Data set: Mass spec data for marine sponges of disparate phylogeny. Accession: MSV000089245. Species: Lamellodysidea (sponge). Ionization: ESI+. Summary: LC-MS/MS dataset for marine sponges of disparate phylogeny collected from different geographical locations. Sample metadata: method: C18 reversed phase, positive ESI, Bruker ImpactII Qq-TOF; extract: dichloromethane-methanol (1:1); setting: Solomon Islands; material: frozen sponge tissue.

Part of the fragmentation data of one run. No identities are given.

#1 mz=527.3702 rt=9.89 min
"m/z","I(rel)"
"527.370","100"

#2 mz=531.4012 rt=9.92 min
"m/z","I(rel)"
"208.142","2"
"528.374","14"
"529.385","28"
"531.402","100"

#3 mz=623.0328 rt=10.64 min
"m/z","I(rel)"
"125.991","7"
"289.944","12"
"290.925","10"
"329.957","9"
"331.954","21"
"333.950","7"
"351.959","10"
"393.970","34"
"413.976","23"
"415.972","15"
"455.988","28"
"457.981","9"
"475.994","25"
"477.988","40"
"540.006","93"
"541.009","13"
"558.017","28"
"623.032","100"

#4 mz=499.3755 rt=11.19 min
"m/z","I(rel)"
"497.360","25"
"499.375","100"

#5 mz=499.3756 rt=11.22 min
"m/z","I(rel)"
"497.361","14"
"499.376","100"

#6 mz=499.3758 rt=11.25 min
"m/z","I(rel)"
"497.360","11"
"499.375","100"

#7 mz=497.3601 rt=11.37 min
"m/z","I(rel)"
"95.085","6"
"109.101","5"
"239.236","5"
"240.241","6"
"313.272","6"
"314.276","17"
"332.287","9"
"495.346","6"
"497.360","100"

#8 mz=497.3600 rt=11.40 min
"m/z","I(rel)"
"95.086","4"
"109.101","4"
"239.237","4"
"240.240","6"
"313.273","7"
"314.277","14"
"331.284","4"
"332.287","10"
"497.360","100"

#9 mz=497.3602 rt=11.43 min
"m/z","I(rel)"
"95.086","4"
"105.070","4"
"107.085","5"
"119.085","4"
"239.236","7"
"240.240","7"
"313.273","8"
"314.277","15"
"315.278","4"
"332.287","8"
"497.359","100"

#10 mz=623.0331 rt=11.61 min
"m/z","I(rel)"
"269.938","7"
"289.942","12"
"291.937","8"
"331.953","20"
"333.950","7"
"351.959","13"
"353.958","7"
"393.970","36"
"413.978","15"
"415.972","19"
"455.988","26"
"457.985","7"
"475.993","31"
"477.989","46"
"540.006","79"
"541.009","11"
"558.016","33"
"623.032","100"

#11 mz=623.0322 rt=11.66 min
"m/z","I(rel)"
"184.073","8"
"289.943","10"
"329.958","6"
"331.953","18"
"333.949","7"
"351.959","14"
"373.964","7"
"393.970","31"
"413.978","19"
"415.973","15"
"455.988","22"
"457.982","6"
"475.993","30"
"477.989","40"
"540.006","72"
"541.008","8"
"558.017","30"
"623.032","100"

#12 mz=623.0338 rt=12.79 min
"m/z","I(rel)"
"331.952","28"
"393.970","49"
"413.976","33"
"455.988","25"
"475.994","38"
"477.989","36"
"540.006","89"
"558.017","36"
"623.032","100"

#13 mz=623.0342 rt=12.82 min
"m/z","I(rel)"
"331.953","25"
"351.957","23"
"393.970","30"
"413.975","20"
"455.986","28"
"475.995","26"
"477.989","45"
"540.007","76"
"558.018","33"
"623.031","100"

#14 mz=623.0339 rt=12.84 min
"m/z","I(rel)"
"393.970","28"
"455.987","20"
"475.993","33"
"477.988","37"
"540.005","82"
"558.018","32"
"623.032","100"

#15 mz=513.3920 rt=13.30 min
"m/z","I(rel)"
"511.375","16"
"513.391","100"

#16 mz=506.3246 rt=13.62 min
"m/z","I(rel)"
"95.086","3"
"107.086","2"
"121.101","3"
"170.081","5"
"250.216","4"
"296.222","15"
"297.225","3"
"310.237","100"
"311.241","20"

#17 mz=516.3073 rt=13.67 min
"m/z","I(rel)"
"219.074","7"
"298.239","18"
"320.219","9"
"513.391","26"
"514.395","20"
"516.306","100"

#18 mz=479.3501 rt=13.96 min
"m/z","I(rel)"
"479.314","24"
"479.349","100"

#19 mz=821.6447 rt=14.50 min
"m/z","I(rel)"
"173.096","4"
"175.112","4"
"184.073","30"
"191.106","26"
"192.110","3"
"393.315","12"
"394.319","4"
"411.326","100"
"412.329","29"
"413.334","4"
"495.310","2"

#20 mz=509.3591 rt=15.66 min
"m/z","I(rel)"
"85.029","14"
"259.166","21"
"273.183","7"
"369.240","13"
"507.309","9"
"509.358","100"

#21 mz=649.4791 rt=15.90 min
"m/z","I(rel)"
"116.071","6"
"160.097","4"
"197.090","5"
"256.105","4"
"257.112","5"
"271.127","4"
"649.479","100"

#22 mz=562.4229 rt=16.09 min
"m/z","I(rel)"
"390.408","5"
"562.423","100"

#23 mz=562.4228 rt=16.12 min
"m/z","I(rel)"
"390.408","5"
"562.423","100"

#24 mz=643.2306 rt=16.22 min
"m/z","I(rel)"
"140.038","8"
"264.127","10"
"519.195","7"
"549.204","6"
"565.198","9"
"566.201","5"
"584.216","6"
"593.198","11"
"625.222","14"
"626.223","5"
"627.221","5"
"643.232","100"

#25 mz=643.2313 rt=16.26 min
"m/z","I(rel)"
"140.037","8"
"264.126","6"
"519.195","6"
"549.209","5"
"565.201","6"
"584.217","5"
"593.196","10"
"594.201","4"
"625.222","14"
"626.225","6"
"627.221","4"
"641.215","5"
"643.232","100"

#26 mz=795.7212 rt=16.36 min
"m/z","I(rel)"
"86.097","9"
"124.999","4"
"132.102","12"
"184.073","100"
"185.076","4"
"196.073","3"
"398.362","12"
"399.368","3"

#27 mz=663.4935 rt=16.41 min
"m/z","I(rel)"
"197.091","4"
"257.111","4"
"449.399","5"
"663.494","100"

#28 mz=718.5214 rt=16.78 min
"m/z","I(rel)"
"103.051","12"
"149.055","100"
"184.072","9"
"238.215","15"
"240.230","5"
"266.210","19"
"267.194","6"
"274.236","11"
"284.221","34"
"285.224","7"
"302.231","19"
"328.285","5"
"552.460","5"
"570.472","77"
"571.476","23"
"682.500","9"
"700.513","8"
"718.521","12"

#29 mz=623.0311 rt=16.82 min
"m/z","I(rel)"
"264.125","19"
"289.942","12"
"331.952","23"
"393.970","33"
"413.977","19"
"415.971","19"
"455.986","23"
"475.994","25"
"477.988","37"
"540.005","72"
"558.016","41"
"623.031","100"

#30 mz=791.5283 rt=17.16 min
"m/z","I(rel)"
"86.096","3"
"124.999","3"
"168.078","7"
"184.072","100"
"185.075","7"
"196.073","9"
"497.308","5"
"535.286","2"
"788.617","11"
"789.620","6"
"791.528","24"

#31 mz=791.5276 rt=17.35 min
"m/z","I(rel)"
"86.097","4"
"124.999","4"
"146.981","5"
"168.078","7"
"184.073","100"
"185.076","8"
"196.073","4"
"497.308","9"
"498.313","3"
"535.287","3"
"788.619","12"
"789.620","7"
"791.530","33"

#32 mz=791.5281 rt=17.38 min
"m/z","I(rel)"
"86.096","4"
"125.000","4"
"146.981","5"
"168.078","4"
"184.073","100"
"185.076","8"
"186.076","2"
"196.073","4"
"497.309","5"
"498.312","2"
"788.618","10"
"789.617","6"
"791.528","23"

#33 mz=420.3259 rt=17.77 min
"m/z","I(rel)"
"127.148","5"
"149.023","17"
"376.258","12"
"376.297","6"
"420.325","100"

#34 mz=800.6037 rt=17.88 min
"m/z","I(rel)"
"86.097","4"
"98.096","2"
"104.107","29"
"125.000","2"
"132.101","7"
"184.072","100"
"185.076","5"
"196.072","23"
"197.075","2"
"798.635","7"
"800.603","27"

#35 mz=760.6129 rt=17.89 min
"m/z","I(rel)"
"86.097","3"
"104.107","22"
"132.102","6"
"168.078","4"
"184.072","100"
"185.076","5"
"758.594","14"
"760.612","28"

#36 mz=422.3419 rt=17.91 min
"m/z","I(rel)"
"149.023","6"
"188.106","6"
"364.299","6"
"376.259","15"
"377.263","3"
"380.332","4"
"422.341","100"

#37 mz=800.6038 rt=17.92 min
"m/z","I(rel)"
"86.096","3"
"98.096","2"
"104.107","22"
"105.111","2"
"124.999","3"
"132.101","6"
"184.072","100"
"185.075","6"
"196.072","19"
"798.635","5"
"800.602","28"

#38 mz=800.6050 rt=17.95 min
"m/z","I(rel)"
"86.097","3"
"98.096","2"
"104.107","17"
"124.999","3"
"132.101","5"
"184.073","100"
"185.076","5"
"196.072","13"
"198.088","2"
"798.609","3"
"798.634","5"
"800.605","17"

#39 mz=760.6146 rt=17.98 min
"m/z","I(rel)"
"104.107","13"
"107.052","3"
"124.999","4"
"132.102","3"
"168.078","3"
"184.073","100"
"185.076","5"
"758.593","7"
"760.614","17"

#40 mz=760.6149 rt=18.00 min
"m/z","I(rel)"
"86.097","4"
"104.107","9"
"168.077","4"
"184.073","100"
"185.075","4"
"758.591","6"
"760.613","16"

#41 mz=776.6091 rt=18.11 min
"m/z","I(rel)"
"86.096","4"
"104.107","23"
"132.101","8"
"184.072","100"
"185.075","5"
"196.073","9"
"772.606","4"
"773.610","14"
"774.619","7"
"776.607","30"

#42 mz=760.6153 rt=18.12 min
"m/z","I(rel)"
"104.107","19"
"124.999","3"
"132.101","6"
"168.077","5"
"184.073","100"
"185.076","6"
"758.595","4"
"760.612","18"

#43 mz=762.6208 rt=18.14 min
"m/z","I(rel)"
"86.097","4"
"104.107","24"
"125.000","4"
"132.101","7"
"184.073","100"
"185.075","4"
"760.613","11"
"762.623","18"

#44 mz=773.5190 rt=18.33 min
"m/z","I(rel)"
"104.107","9"
"184.073","80"
"185.076","7"
"311.258","7"
"312.259","4"
"495.292","30"
"496.295","8"
"519.293","12"
"520.295","4"
"769.592","4"
"770.595","5"
"773.517","100"

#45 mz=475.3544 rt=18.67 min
"m/z","I(rel)"
"445.344","3"
"473.410","12"
"475.354","100"

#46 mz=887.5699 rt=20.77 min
"m/z","I(rel)"
"531.241","23"
"532.245","9"
"548.243","7"
"549.249","18"
"550.255","5"
"559.235","21"
"560.239","6"
"591.261","100"
"592.264","40"
"593.270","9"
"607.256","6"
"608.264","21"
"609.271","40"
"610.275","16"
"885.553","6"
"887.569","67"

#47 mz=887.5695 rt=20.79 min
"m/z","I(rel)"
"515.244","4"
"531.239","24"
"532.243","8"
"548.243","7"
"549.251","18"
"550.255","7"
"559.235","18"
"560.238","6"
"591.261","100"
"592.263","42"
"593.268","8"
"607.256","5"
"608.265","16"
"609.271","46"
"610.276","14"
"885.558","4"
"887.569","70"

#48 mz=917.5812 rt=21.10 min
"m/z","I(rel)"
"551.266","100"
"552.271","65"
"553.276","16"
"554.281","3"
"579.262","5"
"580.265","2"
"583.212","2"
"606.249","2"
"607.258","6"
"608.258","3"
"625.224","4"
"639.283","18"
"640.285","8"
"642.226","2"
"643.234","7"
"830.573","7"
"831.576","4"
"917.580","58"

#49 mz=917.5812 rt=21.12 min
"m/z","I(rel)"
"551.266","100"
"552.272","61"
"553.276","18"
"554.280","3"
"579.263","5"
"580.264","2"
"607.258","5"
"608.260","2"
"625.224","3"
"639.283","18"
"640.287","7"
"641.292","2"
"642.228","2"
"643.234","5"
"830.573","7"
"831.577","4"
"917.580","54"

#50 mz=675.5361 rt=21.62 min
"m/z","I(rel)"
"125.096","1"
"140.037","82"
"141.040","3"
"142.034","3"
"148.004","2"
"162.019","6"
"264.126","100"
"265.129","13"
"266.124","4"
"282.136","1"
"308.089","6"
"628.459","2"
"630.476","13"
"631.479","5"
"632.480","2"
"673.518","1"
"675.533","6"

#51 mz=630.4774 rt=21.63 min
"m/z","I(rel)"
"97.102","1"
"125.097","1"
"140.037","72"
"141.040","3"
"142.034","3"
"264.126","100"
"265.129","14"
"266.123","4"
"282.137","1"
"375.303","1"
"630.477","2"

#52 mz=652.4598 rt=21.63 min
"m/z","I(rel)"
"140.037","19"
"162.019","100"
"163.021","5"
"164.015","4"
"264.126","24"
"265.130","3"
"276.126","6"
"286.108","6"
"304.118","3"
"650.444","9"
"652.458","33"

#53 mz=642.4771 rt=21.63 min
"m/z","I(rel)"
"81.071","1"
"125.096","2"
"126.022","3"
"140.037","74"
"141.040","3"
"142.034","2"
"151.111","2"
"250.111","3"
"264.126","100"
"265.129","12"
"266.123","5"
"276.126","11"
"277.129","2"
"282.136","2"
"389.320","1"

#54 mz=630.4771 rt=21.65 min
"m/z","I(rel)"
"97.102","1"
"125.096","1"
"140.037","73"
"141.040","3"
"142.034","3"
"264.126","100"
"265.130","12"
"266.123","4"
"282.137","1"
"630.476","1"

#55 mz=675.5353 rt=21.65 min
"m/z","I(rel)"
"125.096","2"
"140.037","78"
"141.040","3"
"142.034","3"
"162.019","7"
"264.126","100"
"265.129","12"
"266.124","3"
"308.090","5"
"628.459","2"
"630.474","12"
"631.479","5"
"632.480","2"
"673.519","1"
"675.534","5"

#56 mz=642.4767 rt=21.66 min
"m/z","I(rel)"
"81.070","2"
"125.096","2"
"126.022","2"
"140.037","68"
"141.040","2"
"142.033","2"
"151.111","2"
"250.110","3"
"264.126","100"
"265.129","11"
"266.123","4"
"276.125","10"
"277.129","2"
"278.141","1"
"282.136","2"
"389.320","2"
"503.446","3"

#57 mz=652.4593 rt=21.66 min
"m/z","I(rel)"
"140.037","27"
"162.019","100"
"163.022","4"
"164.015","4"
"264.126","34"
"265.129","4"
"276.126","5"
"286.107","4"
"304.119","4"
"650.443","8"
"652.458","29"

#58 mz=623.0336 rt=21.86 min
"m/z","I(rel)"
"269.936","7"
"289.942","11"
"290.928","9"
"291.938","8"
"331.954","19"
"333.949","7"
"351.959","11"
"353.954","7"
"393.970","30"
"413.976","19"
"415.973","16"
"455.987","25"
"475.993","28"
"477.989","38"
"540.006","83"
"541.011","10"
"558.016","27"
"623.033","100"

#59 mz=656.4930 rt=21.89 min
"m/z","I(rel)"
"140.037","74"
"141.040","3"
"142.034","3"
"264.126","100"
"265.129","12"
"266.122","3"

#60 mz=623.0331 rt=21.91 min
"m/z","I(rel)"
"125.991","9"
"289.943","12"
"290.927","10"
"331.952","23"
"351.961","11"
"393.971","32"
"395.965","10"
"413.976","19"
"415.972","20"
"455.986","27"
"457.982","10"
"475.994","29"
"477.989","42"
"540.006","86"
"541.009","10"
"558.016","26"
"623.033","100"

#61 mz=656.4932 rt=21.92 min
"m/z","I(rel)"
"140.037","68"
"264.126","100"
"265.129","13"
"266.123","5"

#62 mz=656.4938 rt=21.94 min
"m/z","I(rel)"
"140.037","75"
"142.033","4"
"264.126","100"
"265.129","11"
"266.124","5"

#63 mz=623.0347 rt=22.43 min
"m/z","I(rel)"
"269.936","11"
"289.942","11"
"331.953","20"
"351.959","12"
"393.970","33"
"413.976","21"
"415.973","16"
"455.986","22"
"457.982","9"
"475.995","25"
"477.988","36"
"540.006","80"
"558.017","30"
"623.032","100"

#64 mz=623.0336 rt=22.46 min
"m/z","I(rel)"
"125.991","8"
"269.935","10"
"289.943","9"
"331.953","17"
"351.961","12"
"393.971","28"
"413.977","18"
"415.971","13"
"455.987","24"
"457.983","10"
"475.992","24"
"477.988","37"
"540.006","77"
"541.006","11"
"558.016","33"
"623.031","100"

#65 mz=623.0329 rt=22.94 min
"m/z","I(rel)"
"289.943","12"
"331.954","16"
"351.958","17"
"373.964","10"
"393.970","31"
"413.976","17"
"415.971","19"
"455.988","25"
"475.994","33"
"477.990","37"
"540.006","91"
"541.008","12"
"558.018","32"
"623.032","100"

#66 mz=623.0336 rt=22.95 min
"m/z","I(rel)"
"125.992","10"
"289.942","15"
"331.953","22"
"351.960","12"
"393.970","37"
"413.977","21"
"415.974","17"
"455.987","28"
"457.984","12"
"475.994","34"
"477.989","40"
"540.007","96"
"558.017","40"
"623.032","100"

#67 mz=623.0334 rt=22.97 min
"m/z","I(rel)"
"269.937","10"
"289.944","12"
"331.954","18"
"351.960","12"
"393.970","35"
"413.976","19"
"415.973","16"
"455.988","26"
"475.993","26"
"477.989","33"
"540.006","75"
"558.018","35"
"623.034","100"

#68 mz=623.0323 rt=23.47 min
"m/z","I(rel)"
"331.953","16"
"351.960","18"
"393.971","25"
"413.976","17"
"415.972","19"
"455.987","23"
"475.994","28"
"477.989","33"
"540.005","78"
"558.016","36"
"623.033","100"

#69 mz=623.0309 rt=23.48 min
"m/z","I(rel)"
"125.992","14"
"331.953","19"
"351.959","16"
"393.970","40"
"413.975","22"
"415.971","20"
"455.987","26"
"475.993","35"
"477.989","45"
"540.006","87"
"558.016","38"
"623.032","100"

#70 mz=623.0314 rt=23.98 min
"m/z","I(rel)"
"289.943","11"
"331.954","13"
"351.959","13"
"393.971","29"
"413.977","17"
"415.974","14"
"455.986","19"
"475.993","22"
"477.989","39"
"540.007","69"
"541.008","12"
"558.017","28"
"623.032","100"

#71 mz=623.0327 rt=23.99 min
"m/z","I(rel)"
"289.941","13"
"331.953","21"
"393.971","31"
"413.976","19"
"415.971","14"
"455.988","27"
"475.992","28"
"477.989","30"
"540.007","78"
"558.017","27"
"623.033","100"

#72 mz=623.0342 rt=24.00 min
"m/z","I(rel)"
"289.942","11"
"331.953","17"
"351.960","11"
"393.970","35"
"413.977","17"
"415.973","13"
"455.988","22"
"475.993","27"
"477.990","47"
"540.005","79"
"541.008","10"
"558.016","34"
"623.032","100"

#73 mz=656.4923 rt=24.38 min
"m/z","I(rel)"
"140.037","70"
"142.033","4"
"264.126","100"
"265.129","12"
"266.125","6"

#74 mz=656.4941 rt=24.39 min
"m/z","I(rel)"
"140.037","87"
"142.034","4"
"264.126","100"
"265.128","13"
"266.124","4"

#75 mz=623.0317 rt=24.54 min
"m/z","I(rel)"
"331.952","25"
"393.969","27"
"413.974","26"
"455.988","21"
"475.994","32"
"477.987","38"
"540.005","80"
"558.015","32"
"623.032","100"

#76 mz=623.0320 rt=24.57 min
"m/z","I(rel)"
"269.937","15"
"289.944","15"
"331.955","16"
"393.971","35"
"413.977","21"
"415.970","20"
"455.987","30"
"475.993","27"
"477.990","50"
"540.006","88"
"558.018","37"
"623.033","100"
